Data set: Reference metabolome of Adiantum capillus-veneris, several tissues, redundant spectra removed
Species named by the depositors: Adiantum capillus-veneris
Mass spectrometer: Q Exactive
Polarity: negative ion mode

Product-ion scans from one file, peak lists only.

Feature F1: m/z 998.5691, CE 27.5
strong (>30%): 90.9747 148.9282 167.8327 325.9554 349.8953

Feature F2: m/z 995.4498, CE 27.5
strong (>30%): 454.1982 617.2612
medium (5-30%): 148.0404 149.0488 150.0562 174.0434 189.0667 190.0747 231.0774 232.0853 244.0859 286.0970 299.1404 382.1765 436.1875 599.2507 618.2635
weak (<5%): 82.0299 150.0924 161.0480 164.0360 173.0350 175.0507 175.0640 202.0742 233.0923 242.0819 243.0779 245.0925 285.0878 324.1348 394.1754 437.1733 455.2036 467.1713 545.2410

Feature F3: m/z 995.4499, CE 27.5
strong (>30%): 454.1980 617.2611
medium (5-30%): 148.0404 149.0484 150.0562 164.0357 173.0355 174.0434 189.0666 190.0747 231.0771 232.0851 244.0858 286.0965 299.1399 382.1771 436.1875 599.2484 618.2645
weak (<5%): 82.0296 96.9601 150.0919 154.0504 161.0485 175.0502 175.0637 233.0914 242.0821 245.0918 285.0872 324.1341 394.1760 437.1743 455.1984 467.1667 545.2385

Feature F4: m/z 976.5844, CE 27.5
strong (>30%): 117.0264 143.9893 255.2330 491.4569

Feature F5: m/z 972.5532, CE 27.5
strong (>30%): 72.9171 135.9828 175.0755 924.8427

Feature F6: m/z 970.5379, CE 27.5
strong (>30%): 71.0311 256.2714 342.9079 864.9041

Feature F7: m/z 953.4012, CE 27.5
strong (>30%): 183.0120 311.1685
medium (5-30%): 312.1717

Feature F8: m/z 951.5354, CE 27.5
strong (>30%): 297.1527
medium (5-30%): 183.0119 298.1560
weak (<5%): 151.0399 184.0194 209.0453 216.0098

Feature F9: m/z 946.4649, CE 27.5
strong (>30%): 71.0138 78.9589 89.0245 101.0248 109.0655 116.9286 207.1028 209.1183 277.2172 278.2210 397.1367 886.4769
medium (5-30%): 113.0242 257.0631

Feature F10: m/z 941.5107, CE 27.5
strong (>30%): 220.1467 221.1545 236.1052 293.1758
medium (5-30%): 71.0138 192.1154 222.1578
weak (<5%): 177.0919 205.1233 218.0943 235.1332 237.1093 294.1791

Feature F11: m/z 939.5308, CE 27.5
strong (>30%): 303.2329
medium (5-30%): 259.2427 304.2357 939.5335
weak (<5%): 78.9590

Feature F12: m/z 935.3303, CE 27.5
strong (>30%): 300.1602
medium (5-30%): 138.0561 214.0873 268.1340 301.1637 342.1707
weak (<5%): 284.1652

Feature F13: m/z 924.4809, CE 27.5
strong (>30%): 71.0138 78.9591 79.9573 80.9651 116.9285 209.1179 255.2323 277.2171 397.1338 864.4880 924.4896
medium (5-30%): 68.9956 112.9852 176.1222 176.1388 256.2363 533.1858 558.6893

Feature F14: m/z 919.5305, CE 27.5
strong (>30%): 96.9601 265.1477
weak (<5%): 151.0399 196.0377 266.1507

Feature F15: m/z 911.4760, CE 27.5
strong (>30%): 316.1554 830.4703
medium (5-30%): 175.0637 219.0898 272.1294 290.1392 334.1657 831.4710
weak (<5%): 71.0137 78.9188 80.9169 116.9285 135.0447 159.0448 161.0252 175.0402 183.1033 189.0574 209.0449 277.2176 376.2337 397.1355 503.4662 570.2566 630.5338 786.4359 830.3126 911.4709

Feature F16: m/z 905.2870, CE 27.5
strong (>30%): 340.0950 355.1187
medium (5-30%): 267.0659 280.0736 281.0817 295.0974 296.1041 341.1001 356.1225
weak (<5%): 135.0455 145.0297 239.0712 253.0870 263.0713 282.0871 325.0717 341.1411

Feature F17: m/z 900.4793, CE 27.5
strong (>30%): 80.9652 900.4780
medium (5-30%): 71.0138 78.9860 79.9574 94.9808 104.0268 134.9759 148.9914 152.9860 164.9863 220.0012 225.0074
weak (<5%): 63.9623 78.9591 85.0294 87.0088 96.9601 101.0245 106.9809 116.9286 122.9757 125.0245 136.9915 148.0167 206.9966 211.1341 221.0045 255.2333 748.3945

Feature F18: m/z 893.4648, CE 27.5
strong (>30%): 159.0450 175.0641 211.1340 212.1374 277.2171 344.1865 830.4671 858.5048 893.4645
medium (5-30%): 116.9284 121.0288 219.0908 250.1889 272.1288 279.1414 300.1601 316.1559 358.1571 456.2534 831.4688

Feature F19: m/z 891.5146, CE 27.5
strong (>30%): 80.9652 891.5120
medium (5-30%): 71.0139 78.9592 78.9860 79.9573 94.9808 122.9749 134.9756 152.9865 164.9865 225.0073 275.3102 411.6974 455.8086

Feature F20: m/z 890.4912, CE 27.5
strong (>30%): 211.1338 249.1857
medium (5-30%): 61.9883 121.0295 151.0639 152.0717 183.1387 277.2168 447.2235 679.4064 830.4709
weak (<5%): 71.0139 89.0245 101.0244 159.0450 183.1028 212.1373 235.0817 250.1889 253.0926 429.2121

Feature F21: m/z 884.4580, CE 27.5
strong (>30%): 175.0638 272.1291 277.2175 830.4693
medium (5-30%): 61.9883 152.0719 183.1021 211.1339 219.0893 290.1406 316.1555 334.1649 570.2578 679.4012 831.4728
weak (<5%): 71.0137 78.9589 113.0245 116.9277 121.0299 123.0456 125.0249 135.0453 147.0453 151.0634 159.0457 181.8854 189.0560 203.0724 249.1862 317.1579 497.0472 678.0284 680.4145 786.4447

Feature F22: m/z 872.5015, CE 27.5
strong (>30%): 61.9883
weak (<5%): 105.0347 133.0295 177.0192 209.0457 829.3080

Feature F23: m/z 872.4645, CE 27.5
strong (>30%): 61.9883

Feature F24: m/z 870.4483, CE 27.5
strong (>30%): 61.9883

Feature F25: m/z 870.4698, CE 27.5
strong (>30%): 61.9883

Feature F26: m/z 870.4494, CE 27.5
strong (>30%): 61.9883

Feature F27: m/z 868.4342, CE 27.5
strong (>30%): 61.9883

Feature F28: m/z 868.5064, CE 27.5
strong (>30%): 61.9883

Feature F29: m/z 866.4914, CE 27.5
strong (>30%): 61.9883
medium (5-30%): 80.9651 866.5006

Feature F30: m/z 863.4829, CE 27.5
strong (>30%): 80.9652 863.4815
medium (5-30%): 71.0138 78.9859 79.9574 94.9809 134.9759 148.9913 152.9860 164.9863 225.0073
weak (<5%): 61.9883 63.9624 73.0296 78.9590 82.9610 85.0295 87.0088 96.9599 97.0293 101.0245 106.9808 122.9758 125.0245 206.9969 255.2325 537.2719

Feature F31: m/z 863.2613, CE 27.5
strong (>30%): 134.0374 193.0505
medium (5-30%): 71.0138 117.0347 149.0608
weak (<5%): 115.0037 135.0406 178.0270 194.0540 309.0616

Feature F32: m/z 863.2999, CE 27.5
strong (>30%): 255.0775 266.1064 269.0933 449.1586 494.1946 615.2476 819.3094
medium (5-30%): 61.9882 115.0034 150.0558 211.1337 242.0701 243.0762 254.0692 256.0836 257.0921 265.0982 267.1132 268.0861 270.0996 284.1160 285.1214 314.0901 315.1342 329.1135 372.1338 376.1292 386.1507 387.1581 388.1650 432.1561 450.1658 519.1965 616.2532 698.2526 820.3117

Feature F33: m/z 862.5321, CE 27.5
strong (>30%): 61.9883

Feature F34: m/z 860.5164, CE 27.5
strong (>30%): 61.9883

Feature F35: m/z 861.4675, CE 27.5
strong (>30%): 80.9652 861.4679
medium (5-30%): 71.0138 78.9860 79.9574 94.9809 122.9755 134.9759 148.9913 152.9861 164.9863 225.0075
weak (<5%): 61.9882 63.9621 78.9592 85.0294 87.0087 96.9599 101.0244 106.9808 125.0243 136.9911 206.9971 255.2329

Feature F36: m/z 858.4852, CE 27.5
strong (>30%): 61.9883
weak (<5%): 116.9286

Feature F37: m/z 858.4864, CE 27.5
strong (>30%): 61.9883

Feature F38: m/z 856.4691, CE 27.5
strong (>30%): 61.9883

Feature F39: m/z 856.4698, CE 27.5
strong (>30%): 61.9883

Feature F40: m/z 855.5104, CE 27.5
strong (>30%): 61.9883 277.2173
medium (5-30%): 71.0139 197.1181 235.0813 253.0934 299.1870 397.1362
weak (<5%): 78.9589 85.0295 89.0242 96.9602 101.0242 113.0243 114.9343 116.9286 137.0244 278.2203 313.1075 415.1453
